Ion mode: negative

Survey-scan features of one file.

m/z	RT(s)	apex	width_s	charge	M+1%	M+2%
776.808	44	9.5e1	3	-	-	-
115.989	44	7.9e1	6	-	-	-
116.985	44	7.8e1	5	-	-	-
764.810	44	7.6e1	4	-	-	-
548.845	44	6.9e1	3	1	35	-
146.959	44	6.6e1	4	-	-	-
273.959	45	3.8e2	5	-	-	-
130.971	45	1.2e2	4	-	-	-
272.953	45	1.1e3	4	-	-	-
274.955	45	4.1e2	5	-	-	-
158.974	46	9.3e2	5	-	-	-
159.979	46	2.0e2	6	-	-	-
160.977	46	1.9e2	6	-	-	-
242.936	46	9.3e2	2	-	-	-
326.898	46	7.4e2	3	-	-	-
410.859	46	6.2e2	2	-	-	-
412.859	46	2.7e2	2	-	-	-
328.900	46	2.6e2	2	-	-	-
426.838	46	1.5e2	2	-	-	-
548.761	47	7.3e2	3	-	-	-
632.723	47	5.8e2	3	-	-	-
716.682	47	5.0e2	2	-	-	-
884.607	47	3.5e2	3	-	-	-
634.724	47	3.5e2	3	-	-	-
802.646	47	3.4e2	2	-	-	-
968.567	47	2.3e2	2	-	-	-
1054.534	47	2.2e2	2	-	-	-
1306.420	47	1.9e2	3	-	-	-
1222.458	47	1.8e2	2	-	-	-
215.044	47	1.3e2	3	-	-	-
364.871	47	1.1e2	2	-	-	-
296.878	47	1.1e3	3	-	-	-
380.840	47	9.1e2	3	-	-	-
464.800	47	6.9e2	3	-	-	-
800.648	47	4.4e2	3	-	-	-
212.919	47	4.3e2	3	-	-	-
550.761	47	3.7e2	2	-	-	-
298.881	47	3.2e2	3	-	-	-
718.684	47	3.0e2	2	-	-	-
382.839	47	2.7e2	3	-	-	-
466.800	47	2.6e2	3	-	-	-
1052.533	47	1.9e2	3	-	-	-
112.986	47	1.6e2	4	-	-	-
214.920	47	6.6e1	3	-	-	-
808.602	48	6.1e2	3	-	-	-
890.565	48	6.0e2	2	-	-	-
128.956	48	2.7e3	4	-	-	-
130.958	48	2.6e2	4	-	-	-
560.686	48	2.4e2	2	-	-	-
129.963	48	8.7e1	3	-	-	-
118.930	49	5.9e2	2	-	-	-
131.080	49	2.0e2	5	-	-	-
104.033	50	7.3e2	2	-	-	-
173.102	50	5.5e2	3	-	-	-
145.058	50	8.9e2	2	-	-	-
127.050	50	1.7e2	2	-	-	-
162.935	51	3.2e3	2	-	-	-
164.938	51	3.3e2	2	-	-	-
245.043	51	1.9e2	7	-	-	-
146.964	51	1.9e2	2	-	-	-
364.840	51	4.1e2	2	-	-	-
263.890	51	1.4e2	2	-	-	-
566.740	51	1.1e2	2	-	-	-
195.048	51	9.3e1	4	-	-	-
434.797	51	7.3e1	4	-	-	-
165.038	53	7.5e1	5	-	-	-
603.000	54	1.3e2	5	-	-	-
316.739	55	2.3e2	3	-	-	-
565.043	56	4.2e2	16	-	-	-
606.065	56	1.1e2	6	1	24	-
197.918	56	2.3e2	4	-	-	-
955.076	56	1.4e2	3	1	32	-
425.079	56	1.1e2	2	-	-	-
263.890	56	8.4e1	5	-	-	-
640.989	56	6.6e1	3	-	-	-
439.072	57	3.1e3	3	-	-	-
781.197	57	1.2e3	2	-	-	-
377.080	57	9.5e2	3	1	15	39
601.127	57	7.4e2	3	-	-	-
566.151	57	7.2e2	3	-	-	-
440.085	57	5.3e2	2	-	-	-
683.220	57	4.5e2	2	-	-	-
242.076	57	4.3e2	2	-	-	-
405.106	57	2.9e2	2	-	-	-
575.009	57	2.8e2	4	-	-	-
1162.266	57	2.7e2	2	-	-	-
730.149	57	2.7e2	3	-	-	-
917.126	57	2.5e2	3	-	-	-
584.192	57	2.3e2	2	-	-	-
1004.215	57	2.0e2	2	-	-	-
778.141	57	1.6e2	2	-	-	-
920.105	57	1.5e2	4	-	-	-
736.128	57	1.3e2	2	-	-	-
1259.241	57	1.2e2	2	-	-	-
622.145	57	1.0e2	2	-	-	-
135.921	57	8.7e1	4	-	-	-
259.021	57	7.6e1	6	-	-	-
113.029	57	7.6e1	3	-	-	-
436.037	57	9.0e2	2	-	-	-
819.143	57	4.4e2	4	-	-	-
209.064	57	3.3e2	2	-	-	-
337.075	57	2.9e2	3	-	-	-
390.039	57	2.6e2	4	-	-	-
342.115	57	2.1e2	3	-	-	-
438.036	57	1.9e2	2	-	-	-
503.157	57	1.8e2	2	-	-	-
179.054	57	1.8e2	3	-	-	-
422.024	57	1.5e2	3	-	-	-
643.166	57	1.4e2	2	-	-	-
491.990	57	9.5e1	4	-	-	-
323.028	57	8.2e1	8	-	-	-
488.988	58	1.1e2	4	-	-	-
523.961	58	1.5e2	10	-	-	-
577.987	58	7.6e1	6	-	-	-
165.906	58	7.0e1	4	-	-	-
115.002	59	1.0e2	10	-	-	-
133.012	59	2.0e2	8	-	-	-
232.886	61	9.7e1	4	-	-	-
566.047	62	7.8e1	10	1	41	-
503.162	70	8.2e1	6	-	-	-
306.076	74	1.8e2	7	-	-	-
422.023	79	8.8e1	3	-	-	-
337.075	81	1.4e2	4	-	-	-
143.045	87	8.5e1	8	-	-	-
359.000	87	3.6e2	7	-	-	-
666.068	87	2.3e2	6	1	60	23
344.030	87	1.6e2	9	-	-	-
128.034	87	8.2e1	8	-	-	-
651.112	87	6.6e1	6	-	-	-
733.070	88	1.5e2	8	1	38	-
254.077	88	1.4e2	8	-	-	-
306.072	88	7.0e2	8	1	17	-
288.064	88	8.2e1	6	-	-	-
210.086	88	7.3e1	8	-	-	-
361.000	88	6.6e1	6	-	-	-
272.087	89	2.1e2	8	-	-	-
748.029	89	1.1e2	5	-	-	-
457.968	89	7.4e1	4	-	-	-
1084.160	89	6.8e1	5	1	45	-
816.032	91	8.2e1	8	-	-	-
540.050	91	2.2e2	7	1	25	-
391.037	91	8.9e1	15	-	-	-
436.038	97	5.1e2	7	1	20	18
359.028	101	3.5e2	10	-	-	-
358.016	102	1.7e3	12	-	-	-
360.022	102	2.8e2	11	-	-	-
785.022	102	2.2e2	12	1	26	37
556.958	102	7.6e1	6	-	-	-
799.992	103	8.7e1	8	-	-	-
388.018	104	3.0e3	27	-	-	-
390.033	104	8.1e2	11	1	14	5
389.035	104	9.5e2	12	-	-	-
815.034	104	3.6e2	7	1	35	35
829.988	104	1.5e2	5	-	-	-
799.056	104	6.9e1	5	-	-	-
274.989	104	6.8e1	7	-	-	-
330.118	110	1.2e2	4	-	-	-
388.036	112	2.5e2	5	-	-	-
763.210	112	1.2e2	3	1	30	-
765.219	113	9.0e1	3	-	-	-
611.139	114	7.3e2	5	1	29	16
664.050	114	8.4e1	3	-	-	-
180.064	114	6.7e1	3	-	-	-
665.052	114	9.4e1	3	-	-	-
513.146	115	7.4e1	5	1	18	-
645.185	118	7.5e1	4	-	-	-
763.212	119	9.3e1	3	1	25	-
515.157	119	8.7e1	4	-	-	-
450.050	120	1.1e3	3	1	18	19
685.180	123	7.7e1	4	-	-	-
402.051	127	3.8e2	4	1	17	14
500.142	133	2.1e2	3	-	-	-
783.046	135	4.6e2	6	1	30	30
799.003	135	4.0e2	5	1	76	-
376.050	135	9.3e1	5	-	-	-
1169.063	135	6.9e1	3	-	-	-
531.952	136	2.2e2	3	-	-	-
195.031	136	1.7e2	4	-	-	-
877.963	136	1.5e2	4	1	75	57
1180.046	136	1.1e2	5	-	-	-
1178.058	136	9.2e1	5	1	76	-
768.070	136	9.0e1	5	-	-	-
1184.055	136	7.5e1	4	-	-	-
373.019	136	3.4e3	3	-	-	-
374.022	136	3.3e3	3	1	9	-
451.994	136	3.2e3	3	1	14	15
745.084	136	3.0e3	4	1	29	23
372.629	136	2.5e3	3	-	-	-
372.488	136	2.2e3	4	-	-	-
372.325	136	1.1e3	3	-	-	-
825.049	136	9.6e2	4	1	28	31
259.008	136	6.5e2	3	-	-	-
130.031	136	5.9e2	4	-	-	-
665.131	136	5.6e2	3	1	27	19
1118.145	136	2.8e2	2	-	-	-
374.596	136	2.4e2	3	-	-	-
290.984	136	1.8e2	5	-	-	-
905.004	136	1.6e2	3	-	-	-
373.607	136	1.2e2	3	-	-	-
209.990	136	1.2e2	4	-	-	-
